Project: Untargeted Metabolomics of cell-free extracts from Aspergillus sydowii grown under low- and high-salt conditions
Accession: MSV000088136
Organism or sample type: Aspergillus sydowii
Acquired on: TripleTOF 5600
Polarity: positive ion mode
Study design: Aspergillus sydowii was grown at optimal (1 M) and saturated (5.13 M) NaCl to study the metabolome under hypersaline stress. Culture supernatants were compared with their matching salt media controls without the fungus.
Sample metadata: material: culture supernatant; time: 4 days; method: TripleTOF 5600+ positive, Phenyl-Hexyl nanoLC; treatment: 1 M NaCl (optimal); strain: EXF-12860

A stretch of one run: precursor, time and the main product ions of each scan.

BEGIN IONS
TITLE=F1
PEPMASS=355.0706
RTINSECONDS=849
355.0733 100
266.9974 27
202.1066 6
229.1301 3
284.1808 3
337.2533 3
281.0513 3
309.2076 3
145.0457 3
319.2120 2
283.2098 2
337.0812 2
123.1145 2
285.0160 2
301.2085 2
297.0828 2
245.1489 2
285.1870 2
73.0507 1
337.1732 1
227.1280 1
143.0920 1
324.2194 1
311.0785 1
309.1009 1
184.1329 1
73.0452 1
250.1543 1
240.0789 1
239.0831 1
212.0759 1
200.0406 1
339.0307 1
284.6905 1
281.0948 1
239.1562 1
END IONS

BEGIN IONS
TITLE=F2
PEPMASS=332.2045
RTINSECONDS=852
332.2074 100
192.0863 77
174.0779 24
115.0402 7
240.0916 6
160.0638 5
276.1674 5
202.1087 3
258.1302 3
60.0466 2
232.1304 2
123.1170 2
258.1053 2
END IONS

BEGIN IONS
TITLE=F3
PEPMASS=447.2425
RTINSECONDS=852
343.0156 100
427.2361 80
246.1080 55
342.0184 21
431.0925 19
341.0208 18
427.2641 16
331.2119 14
135.0788 13
184.1317 13
156.1358 10
147.0646 8
149.0501 6
429.2267 6
207.0364 5
123.1145 4
276.1299 4
244.1179 4
241.0394 4
216.1177 3
331.1741 3
284.6855 3
148.0665 3
73.0489 3
223.0660 3
209.0285 3
202.1006 2
313.1820 2
END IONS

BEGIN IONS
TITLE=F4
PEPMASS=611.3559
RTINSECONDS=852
133.0875 100
239.1539 66
89.0620 59
177.1182 43
463.2560 35
356.0716 31
375.2066 8
137.0559 5
END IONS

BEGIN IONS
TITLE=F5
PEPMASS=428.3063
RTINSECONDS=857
235.1064 100
202.1432 25
132.1017 18
263.1027 14
120.0821 11
156.1379 10
166.0870 9
328.6950 8
202.1066 8
227.1776 8
217.1007 8
184.1334 8
243.1427 7
143.0924 7
313.1525 7
133.0857 6
175.0853 5
89.0608 4
402.2057 4
329.1019 4
410.1691 4
177.1084 4
284.1844 4
373.1920 3
393.1410 3
86.0992 3
364.1695 3
351.1429 3
410.2338 2
312.1263 2
123.1166 2
245.0906 2
387.1736 2
END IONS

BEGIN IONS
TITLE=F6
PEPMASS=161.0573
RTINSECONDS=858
161.0610 100
133.0663 17
105.0379 9
119.0953 3
89.0625 3
105.0728 2
115.0228 2
61.0311 1
119.0882 1
END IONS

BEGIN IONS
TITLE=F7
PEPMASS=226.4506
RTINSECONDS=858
152.1074 100
180.1214 69
124.1099 55
206.1104 53
175.1095 49
133.0597 43
197.1257 41
180.0938 33
180.1380 30
208.1449 28
86.1016 27
210.0329 25
105.0685 20
186.0956 13
69.0712 12
208.0386 7
END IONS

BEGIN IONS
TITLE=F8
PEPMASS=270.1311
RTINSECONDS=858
138.0921 100
252.1351 9
156.0956 4
156.1065 4
240.0866 4
END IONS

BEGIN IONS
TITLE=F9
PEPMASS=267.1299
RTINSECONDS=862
193.1333 100
249.1259 57
239.1399 55
221.1563 26
225.1124 25
203.1017 22
249.0920 20
249.1485 19
179.0275 17
207.0803 14
136.0410 13
231.1407 11
151.0383 10
231.0955 10
221.0689 9
179.1106 8
209.1277 7
203.1382 7
250.9667 7
129.0717 7
219.1359 6
209.0652 6
129.0651 6
221.0884 5
149.0521 5
145.0646 5
231.0787 5
231.1195 5
225.0900 4
197.0762 4
193.0408 4
181.0616 4
177.0725 4
151.0959 4
150.0554 4
122.9990 3
END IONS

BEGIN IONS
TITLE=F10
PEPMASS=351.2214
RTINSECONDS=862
202.1084 100
123.1174 46
324.2202 35
345.2429 32
143.0962 30
346.1485 27
245.1503 27
334.7301 26
138.1268 25
284.6893 23
302.2017 23
145.0505 23
193.1374 21
201.1183 18
315.1812 17
203.1123 17
333.2196 16
251.1756 16
285.1874 16
333.1674 15
215.1149 15
305.0937 15
297.2075 15
209.1265 14
250.1551 14
102.0934 13
184.1338 13
216.1155 13
137.0937 13
234.1774 12
232.1392 12
263.0791 11
333.1942 11
258.1747 10
124.1116 10
151.1098 10
END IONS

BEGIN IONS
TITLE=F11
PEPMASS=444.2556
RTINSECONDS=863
444.2574 100
230.1383 30
216.1221 27
123.1159 3
312.2116 2
256.1487 2
159.0601 2
202.1066 2
102.0891 1
324.2159 1
173.0766 1
298.2179 1
151.1470 1
255.1571 1
176.0975 1
END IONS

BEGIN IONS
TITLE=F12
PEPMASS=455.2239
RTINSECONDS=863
235.1077 100
263.1141 53
455.2245 48
193.1377 40
202.1074 38
410.1871 37
223.1524 37
123.1188 34
120.0820 11
120.0737 9
437.2950 9
END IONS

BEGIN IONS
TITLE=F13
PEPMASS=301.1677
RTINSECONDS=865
285.0460 100
202.1086 90
283.0444 68
118.0849 59
256.1731 56
283.1097 54
156.1013 52
243.1512 46
283.1873 45
284.1855 41
283.1325 41
123.1122 40
143.0919 39
72.0831 37
227.1410 37
260.0345 35
203.1088 35
283.1606 34
247.1661 34
223.1387 32
142.0867 30
255.0669 30
255.0458 30
285.1811 27
283.0751 27
85.0679 26
118.0690 25
117.0760 25
213.2106 24
211.0370 23
199.0458 23
145.0471 23
81.0720 22
132.1005 22
258.1666 22
213.0852 22
END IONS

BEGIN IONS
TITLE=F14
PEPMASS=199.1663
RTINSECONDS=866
111.1178 100
69.0724 21
111.0452 10
181.0645 7
157.9750 6
181.1186 5
157.0621 5
163.0764 3
71.0538 3
END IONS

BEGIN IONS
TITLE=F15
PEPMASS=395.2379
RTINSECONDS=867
202.1064 100
216.1248 65
377.1977 48
245.1481 33
349.2604 33
123.1172 28
298.1733 25
201.1089 25
357.2172 25
143.0941 24
184.1299 24
384.7364 23
203.1121 23
377.2472 18
288.1777 17
250.1538 17
284.1802 17
201.1250 17
176.0823 16
341.2115 16
179.1223 16
313.2113 16
261.8347 14
243.1433 14
346.1430 14
227.1812 13
371.7405 11
191.1210 11
332.7234 11
303.2014 10
298.6907 10
289.2065 10
250.1382 9
243.0658 9
227.1327 9
145.0539 9
END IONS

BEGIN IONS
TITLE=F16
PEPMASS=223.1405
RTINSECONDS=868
223.1434 100
195.1480 48
207.0301 26
177.1004 11
149.0234 6
167.1518 6
177.0619 5
159.0994 3
139.0354 2
205.0754 1
190.9911 1
138.1284 1
149.1113 1
130.9994 1
209.0045 1
205.1073 1
139.0449 1
END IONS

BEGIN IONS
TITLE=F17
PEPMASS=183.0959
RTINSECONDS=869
183.0992 100
155.0477 88
127.0147 73
141.9595 66
105.0352 32
98.9842 25
109.0226 20
137.9655 18
165.0955 18
137.0959 17
80.9946 17
137.0594 13
97.9705 11
119.0846 10
95.0879 9
98.9997 6
81.0698 5
109.0996 5
138.9701 5
108.9915 5
93.0702 4
140.9641 4
137.1348 4
137.0701 4
126.9432 3
121.0676 3
169.0300 2
165.1311 2
155.1028 2
125.0941 2
END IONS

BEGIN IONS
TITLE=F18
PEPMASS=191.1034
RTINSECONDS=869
191.1068 100
173.0957 54
145.1033 39
133.0626 36
131.0821 17
155.0842 13
121.0623 10
156.1150 9
71.0523 3
103.1107 2
END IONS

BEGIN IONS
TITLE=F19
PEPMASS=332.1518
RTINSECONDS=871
170.1035 100
314.1538 64
181.0494 36
146.0642 31
272.1841 28
286.1531 23
211.1097 22
162.0544 21
202.1048 20
315.1559 18
123.1135 15
228.1232 14
114.0467 11
314.2137 11
304.1526 11
285.1985 9
216.1273 9
259.1492 9
143.0650 7
167.1206 7
192.0853 6
133.0596 6
195.1097 6
86.0944 5
302.1916 5
289.1798 5
121.0600 5
268.1311 5
268.1628 5
241.1338 5
169.1032 4
212.0836 4
193.1319 4
184.0381 4
174.0530 4
169.0935 4
END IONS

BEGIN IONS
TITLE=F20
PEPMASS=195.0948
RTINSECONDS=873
195.0977 100
149.0235 13
177.1608 7
149.0540 7
153.0508 6
177.0874 4
177.1268 3
167.0679 3
135.1168 2
177.0119 2
149.1306 2
177.0527 2
121.0096 2
177.0707 1
125.0177 1
159.1147 1
105.0268 1
135.0779 1
163.0414 1
163.0769 1
137.0552 1
109.0234 1
89.0617 1
119.0469 1
135.0463 1
121.1048 1
123.0786 1
149.0916 1
154.0150 1
147.0461 1
137.1322 1
123.0027 1
80.9949 1
153.9513 1
160.0671 1
139.0775 1
END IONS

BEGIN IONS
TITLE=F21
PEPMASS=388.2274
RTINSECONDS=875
355.0680 100
300.1741 39
266.9948 30
202.1059 21
371.0958 20
130.0636 17
227.1381 11
216.1185 11
184.1313 11
123.1150 11
211.0577 9
370.2442 9
143.0941 7
250.1503 7
237.1077 6
136.0608 6
245.1740 6
275.1319 6
203.1073 6
145.0494 6
328.2055 6
371.1225 5
370.2208 5
324.2019 5
202.1145 5
384.7307 5
284.1909 5
282.0645 5
355.1008 5
300.0649 4
300.1162 4
156.1000 4
341.1761 4
328.1224 4
307.1945 4
171.0885 4
END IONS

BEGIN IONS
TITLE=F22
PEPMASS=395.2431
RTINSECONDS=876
349.2471 100
264.1592 46
202.1063 32
246.1472 16
143.0946 12
216.1226 11
331.2358 11
123.1165 10
377.2234 10
356.7067 9
343.2321 9
203.1149 8
377.2479 8
324.2147 7
218.1508 7
378.2066 7
262.1458 7
227.1381 6
263.1664 6
360.1687 6
245.1493 6
313.2176 6
156.1004 5
184.1336 5
285.1840 5
361.1766 5
243.1439 5
298.1960 4
323.8727 4
285.2180 4
349.0764 4
124.1182 4
377.0913 4
377.2793 4
333.2591 4
228.1305 4
END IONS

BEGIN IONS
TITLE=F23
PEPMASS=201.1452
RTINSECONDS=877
155.1060 100
201.1487 28
109.1010 19
137.0956 10
183.1011 8
143.0045 6
141.9619 4
67.0561 4
159.9664 4
182.9694 3
119.0860 3
159.9844 3
129.0587 3
155.0681 3
95.0841 3
128.9615 3
127.0047 3
END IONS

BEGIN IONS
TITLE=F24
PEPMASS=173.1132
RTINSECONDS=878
155.1060 100
109.1001 33
67.0564 8
137.0973 7
155.0683 4
157.0649 3
95.0806 3
127.1279 3
145.0999 2
128.9488 2
119.0843 2
83.0810 2
END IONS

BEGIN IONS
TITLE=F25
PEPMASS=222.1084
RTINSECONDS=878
194.1165 100
138.0543 35
148.1118 12
110.0598 6
204.1018 4
82.0649 4
113.0604 3
176.1058 3
END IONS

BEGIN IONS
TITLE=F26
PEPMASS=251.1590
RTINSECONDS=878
233.1350 100
139.0365 27
193.1217 16
121.0309 14
149.0219 13
177.0573 10
215.1322 8
209.0827 8
177.1212 6
233.1904 6
175.1257 6
117.0719 6
157.0975 5
233.1052 4
215.1559 4
205.0145 4
75.0269 4
191.0653 3
159.1111 3
157.1072 3
223.1033 3
175.1100 3
173.0893 3
205.0881 3
129.0744 3
209.1167 2
75.0381 2
205.0441 2
END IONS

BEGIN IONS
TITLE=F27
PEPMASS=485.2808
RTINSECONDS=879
485.2827 100
385.1855 14
467.2084 6
438.2833 6
202.1111 5
338.1900 5
345.1595 4
285.2042 3
385.1990 2
287.1529 2
202.1252 2
385.2229 1
133.0851 1
END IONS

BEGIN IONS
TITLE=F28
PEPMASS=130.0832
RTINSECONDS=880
89.0603 100
61.0307 31
END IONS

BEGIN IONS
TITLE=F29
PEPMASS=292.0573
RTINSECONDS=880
188.9826 100
234.0170 91
202.1047 59
158.9724 49
188.0087 43
168.0996 34
160.9893 31
175.9807 22
256.1782 18
234.0662 17
218.9897 17
123.1167 16
172.1038 16
284.1800 15
274.1939 15
158.0035 14
245.1586 14
216.1369 14
151.0996 13
204.0123 13
245.9025 12
185.1067 11
248.0276 11
203.9997 10
274.1605 10
189.9891 10
145.0505 10
216.1200 9
190.0276 9
229.1258 9
146.9725 8
131.9478 8
184.1281 8
227.1384 8
274.1287 7
272.1031 7
END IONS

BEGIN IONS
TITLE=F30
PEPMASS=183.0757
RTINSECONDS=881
183.0777 100
155.0481 27
141.9575 20
127.0158 18
105.0352 11
98.9828 10
137.9631 8
137.0528 6
80.9944 5
97.9689 5
138.9715 3
153.9657 3
109.0267 2
141.9786 2
140.9646 2
137.0165 2
155.0742 2
165.0915 2
142.0468 1
108.9873 1
141.9318 1
137.0921 1
165.1278 1
137.1281 1
57.0726 1
END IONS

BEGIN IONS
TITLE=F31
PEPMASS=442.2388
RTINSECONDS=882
442.2430 100
228.1216 52
216.1208 23
123.1150 6
171.0632 4
254.1409 3
159.0719 2
188.0921 2
242.1472 2
255.1608 1
310.2080 1
END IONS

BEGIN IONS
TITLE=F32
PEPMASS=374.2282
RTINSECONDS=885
316.1903 100
358.0712 25
269.9968 18
358.0547 11
258.1482 8
268.0057 7
133.1029 6
269.0035 5
268.9897 5
356.0935 4
328.1468 3
318.1029 3
298.1946 3
284.0520 3
356.1701 3
315.1952 3
286.0502 3
239.0332 3
166.0885 2
151.1098 2
170.0553 2
302.2017 2
358.0937 2
243.1393 2
312.7159 2
356.1476 2
END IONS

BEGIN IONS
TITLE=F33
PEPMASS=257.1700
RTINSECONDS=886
221.1536 100
239.1633 88
193.1591 57
212.0354 48
216.0340 35
203.1417 35
175.1499 31
221.1173 27
145.1227 24
185.1295 20
175.0117 19
83.0898 17
239.1252 17
202.1080 16
211.1339 16
213.0406 15
129.9582 14
165.0996 14
211.1178 13
239.1065 13
119.0852 12
155.1053 12
183.0414 11
239.0320 11
211.1563 11
139.1449 10
170.0314 10
161.1369 10
133.1010 10
193.1217 9
147.1189 9
99.0450 9
105.0764 9
169.1154 8
165.0777 8
203.1136 7
END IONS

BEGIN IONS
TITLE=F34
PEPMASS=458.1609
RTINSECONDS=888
440.1436 100
458.1662 31
238.0362 10
422.1455 10
412.1523 7
212.0518 5
394.1510 4
257.0496 4
143.1007 4
256.0481 4
362.1304 3
353.1100 3
202.0982 3
191.1297 3
291.1918 3
285.1779 3
274.0573 3
440.2068 3
245.1512 3
422.1265 3
381.1307 3
376.1206 3
198.0293 3
344.0861 2
250.1589 2
END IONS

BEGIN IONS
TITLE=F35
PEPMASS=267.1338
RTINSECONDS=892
249.1333 100
220.2061 36
221.1597 32
225.1112 30
151.0374 27
159.1242 25
123.0068 23
221.1488 17
219.1441 17
123.0772 15
239.1377 14
221.1160 13
249.1535 11
211.1431 10
249.1825 9
178.0927 9
157.0691 8
132.0841 8
181.0726 8
129.0710 8
231.1419 7
221.0845 7
179.1029 6
165.0750 6
150.0907 5
231.1211 5
239.1715 3
222.1104 3
175.1066 3
137.0940 3
END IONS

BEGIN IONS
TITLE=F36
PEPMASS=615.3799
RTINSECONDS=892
615.3846 100
216.1216 23
401.2646 17
314.1842 3
483.3208 3
200.1667 2
355.0529 2
314.2114 2
228.1146 2
515.2820 2
298.2039 1
159.0658 1
242.1338 1
170.1496 1
158.1132 1
515.2724 1
317.0969 1
END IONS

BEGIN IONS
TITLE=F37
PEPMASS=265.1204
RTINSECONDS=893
219.1542 100
217.1394 85
229.1241 85
247.1146 72
175.1099 52
205.0646 50
247.1390 46
201.1251 42
245.1738 28
179.0520 24
135.0807 23
173.0127 22
173.0978 19
187.1076 17
223.0764 16
161.0990 16
247.1664 16
224.0441 15
105.0334 14
205.1140 12
159.1209 10
248.1335 10
181.0665 10
129.0750 10
163.0780 10
149.0273 9
117.0723 9
145.0683 9
233.0918 8
159.0714 8
247.1832 8
133.0650 8
219.0989 7
261.1748 7
159.0800 7
191.0708 7
END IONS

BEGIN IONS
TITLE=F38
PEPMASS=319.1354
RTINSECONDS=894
261.1593 100
233.1630 11
273.1356 11
205.0727 4
120.0810 4
216.1356 3
END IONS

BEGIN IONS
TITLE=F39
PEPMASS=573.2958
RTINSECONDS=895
573.2964 100
373.1938 72
326.1981 10
313.1277 6
202.1029 5
333.1589 4
402.2047 4
123.1167 3
399.2158 3
125.0986 2
455.2446 2
284.1899 2
555.2795 2
END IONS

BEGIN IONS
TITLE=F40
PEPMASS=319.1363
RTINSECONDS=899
273.1337 100
188.0428 28
261.1607 15
160.0502 9
206.0565 9
202.1088 9
301.2148 8
255.1200 6
245.1526 6
123.1168 5
217.0663 4
301.1380 3
284.1858 3
143.0961 3
203.1099 2
302.1996 2
287.0318 2
285.1776 2
284.1397 2
END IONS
